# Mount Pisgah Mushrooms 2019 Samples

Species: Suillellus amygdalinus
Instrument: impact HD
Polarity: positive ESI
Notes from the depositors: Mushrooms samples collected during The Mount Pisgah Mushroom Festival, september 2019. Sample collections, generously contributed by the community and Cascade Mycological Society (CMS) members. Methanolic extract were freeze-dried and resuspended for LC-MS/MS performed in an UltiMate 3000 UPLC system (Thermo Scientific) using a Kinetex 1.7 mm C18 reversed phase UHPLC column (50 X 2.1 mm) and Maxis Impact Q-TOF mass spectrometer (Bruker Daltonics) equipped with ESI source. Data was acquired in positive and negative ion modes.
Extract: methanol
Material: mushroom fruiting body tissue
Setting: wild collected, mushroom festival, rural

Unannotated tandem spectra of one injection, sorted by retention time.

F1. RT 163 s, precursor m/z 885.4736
86.0670[214] 129.0774[204] 197.1112[342] 215.1215[250] 228.1179[272] 243.1194[312] 244.1170[226] 312.1799[252] 367.2241[219] 371.1827[205] 385.1983[250] 399.2483[260] 405.1899[882] 406.1939[244] 415.1880[459] 456.2736[254] 484.2715[221] 666.3083[260] 683.3417[260] 796.4224[237] 882.4919[230] 885.4730[999]

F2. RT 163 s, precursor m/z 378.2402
84.0519[46] 86.0671[46] 95.0574[31] 110.0443[64] 120.0558[77] 129.0777[68] 144.0794[68] 217.1271[34] 222.1174[35] 236.1337[999] 237.1371[112] 358.2158[33] 360.2286[114] 376.2240[203] 378.2405[477]

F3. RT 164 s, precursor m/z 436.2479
86.0668[45] 109.0741[23] 120.0553[42] 129.0777[35] 143.0952[20] 144.0793[43] 162.0904[22] 166.0654[27] 236.1337[999] 237.1370[102] 390.2412[81] 406.2392[22] 416.2205[33] 418.2375[72] 419.2403[24] 434.2324[192] 436.2484[234]

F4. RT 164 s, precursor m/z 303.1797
69.0384[26] 70.0333[23] 74.0289[59] 84.0513[45] 86.0307[28] 86.0674[139] 107.0590[22] 120.0552[25] 122.0707[27] 124.0871[86] 142.0994[999] 143.0960[186] 144.0792[88] 236.1336[31]

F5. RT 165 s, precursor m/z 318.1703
69.0382[24] 86.0673[354] 118.0401[36] 120.0556[26] 130.0414[25] 132.0567[38] 144.0578[88] 146.0373[350] 147.0410[31] 157.1122[34] 159.0704[90] 170.0397[32] 188.0515[999] 189.0547[95] 205.0791[108]

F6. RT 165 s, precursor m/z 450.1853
86.0674[160] 99.0277[333] 120.0555[412] 127.0258[131] 129.0781[181] 130.0260[813] 131.0236[132] 136.0508[113] 145.0377[999] 153.0439[298] 177.0125[776] 177.9966[215] 181.0416[211] 195.0250[259] 199.0533[422] 236.1334[723] 256.0776[144] 279.1580[112] 288.0520[114] 306.0636[113] 430.2382[237] 448.2488[653]

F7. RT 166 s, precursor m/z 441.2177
70.0335[201] 86.0667[728] 110.0447[190] 116.0449[256] 120.0558[339] 129.0785[343] 136.0522[166] 164.0856[559] 166.0645[210] 187.0878[351] 196.1152[298] 200.1207[173] 201.1058[186] 212.1104[266] 229.1375[267] 230.1228[816] 231.1261[164] 236.1322[174] 357.1721[999] 358.1759[225] 387.1824[169] 405.1947[316]

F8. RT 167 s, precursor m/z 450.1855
84.0148[105] 86.0675[125] 99.0277[339] 120.0555[130] 127.0252[97] 129.0789[135] 130.0253[813] 131.0232[99] 145.0378[999] 153.0438[276] 157.0767[94] 177.0130[888] 177.9968[264] 181.0415[156] 185.0733[88] 195.0249[222] 199.0532[488] 231.0271[94] 236.1344[279] 288.0533[137] 306.0642[93] 448.2501[102]

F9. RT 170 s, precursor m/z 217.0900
83.0194[451] 87.0145[24] 88.9943[24] 99.0169[94] 101.0324[193] 111.0178[795] 112.0227[45] 113.0338[208] 127.0510[201] 129.0311[40] 137.0352[57] 155.0488[999] 156.0513[81] 173.0607[397] 174.0644[23] 217.0905[81]

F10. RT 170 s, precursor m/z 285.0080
65.0066[44] 80.0190[20] 92.0210[697] 93.0241[39] 108.0178[999] 109.0211[53] 110.0337[47] 129.9924[107] 131.9901[28] 155.9895[783] 156.9924[44] 157.9855[26] 205.1146[20]

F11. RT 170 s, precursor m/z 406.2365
125.0715[21] 144.0792[44] 162.0914[36] 236.1340[999] 237.1372[116] 388.2257[207] 389.2290[42] 406.2370[400]

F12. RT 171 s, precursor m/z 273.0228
91.0253[36] 93.0412[36] 105.0424[26] 119.0593[23] 133.0771[22] 156.9682[40] 159.9668[44] 161.1113[21] 184.9652[113] 212.9982[999] 214.0020[82] 214.9945[81] 240.9958[102]
